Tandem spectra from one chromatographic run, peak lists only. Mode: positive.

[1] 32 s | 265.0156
- VERY STRONG (> 50 %): 218.984 200.973
- MEDIUM (4–15 %): 190.989 122.071 241.999 172.978
- WEAK (≤ 4 %): 223.989 182.962

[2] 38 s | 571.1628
- VERY STRONG (> 50 %): 571.165
- MEDIUM (4–15 %): 126.055 204.087 138.055 86.097 168.066 186.076 98.984 288.178 149.943 401.659 265.727 84.045

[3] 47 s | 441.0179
- VERY STRONG (> 50 %): 306.997 288.987 190.986 208.997
- STRONG (15–50 %): 172.976 270.976
- MEDIUM (4–15 %): 100.991 244.996 146.996 144.981 154.966 217.003 126.971 128.987 165.008
- WEAK (≤ 4 %): 110.976

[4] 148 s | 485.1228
- VERY STRONG (> 50 %): 485.124
- STRONG (15–50 %): 339.069
- MEDIUM (4–15 %): 353.083 467.111 185.042 323.073
- WEAK (≤ 4 %): 272.725 98.950 89.126

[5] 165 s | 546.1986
- VERY STRONG (> 50 %): 230.130 229.122
- STRONG (15–50 %): 199.112 138.022 245.117 261.094
- MEDIUM (4–15 %): 348.126 217.122 120.996 132.012 200.120 227.106 215.107 101.097 85.029 211.112 127.039 229.145

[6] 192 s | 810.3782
- VERY STRONG (> 50 %): 211.097
- STRONG (15–50 %): 205.122 165.091 161.132 223.133
- MEDIUM (4–15 %): 193.086 177.128 105.070 133.065 119.086 151.076 179.071 229.108
- WEAK (≤ 4 %): 226.155 87.050 102.126 86.942 87.933

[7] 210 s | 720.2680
- VERY STRONG (> 50 %): 229.122
- STRONG (15–50 %): 199.112 211.112 247.133
- MEDIUM (4–15 %): 201.127 208.097 186.104 161.096 169.049 213.127
- WEAK (≤ 4 %): 165.091 121.065 183.117 139.076

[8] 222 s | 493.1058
- VERY STRONG (> 50 %): 225.050
- STRONG (15–50 %): 269.039
- MEDIUM (4–15 %): 193.024 313.087 163.075
- WEAK (≤ 4 %): 237.015 251.105 195.066

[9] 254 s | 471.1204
- VERY STRONG (> 50 %): 263.053 471.125
- STRONG (15–50 %): 231.063 199.037 439.101
- MEDIUM (4–15 %): 207.065 245.021 224.092 411.105 421.075 191.071 453.105 265.068 223.097 177.055 133.102 445.242 233.043

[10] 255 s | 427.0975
- VERY STRONG (> 50 %): 193.050 189.018 221.044 161.023 207.029 207.065 175.039
- STRONG (15–50 %): 205.049 147.044 165.055 133.029 367.080 377.061
- MEDIUM (4–15 %): 203.068 317.045 223.060 395.072 289.050

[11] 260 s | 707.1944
- VERY STRONG (> 50 %): 248.065
- STRONG (15–50 %): 229.047 260.065 198.029 202.060 230.055 245.042 201.053
- MEDIUM (4–15 %): 689.182 707.191 244.034 481.111 243.027 657.157
- WEAK (≤ 4 %): 391.076 228.041 216.039

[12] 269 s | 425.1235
- VERY STRONG (> 50 %): 425.121
- STRONG (15–50 %): 381.131
- MEDIUM (4–15 %): 204.076 203.068 145.063 205.050 245.042 393.094 337.142 361.034 333.040 90.977 220.935 407.111 218.055 217.048
- WEAK (≤ 4 %): 288.922 305.043

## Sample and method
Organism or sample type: Stachytarpheta cayennensis
Instrument: Q Exactive
Preparation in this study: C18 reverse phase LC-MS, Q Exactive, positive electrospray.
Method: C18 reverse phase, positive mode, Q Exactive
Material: plant
Extract: methanol-water (4:1)
Latitude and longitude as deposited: 21.63 N, 158.05 W
Study: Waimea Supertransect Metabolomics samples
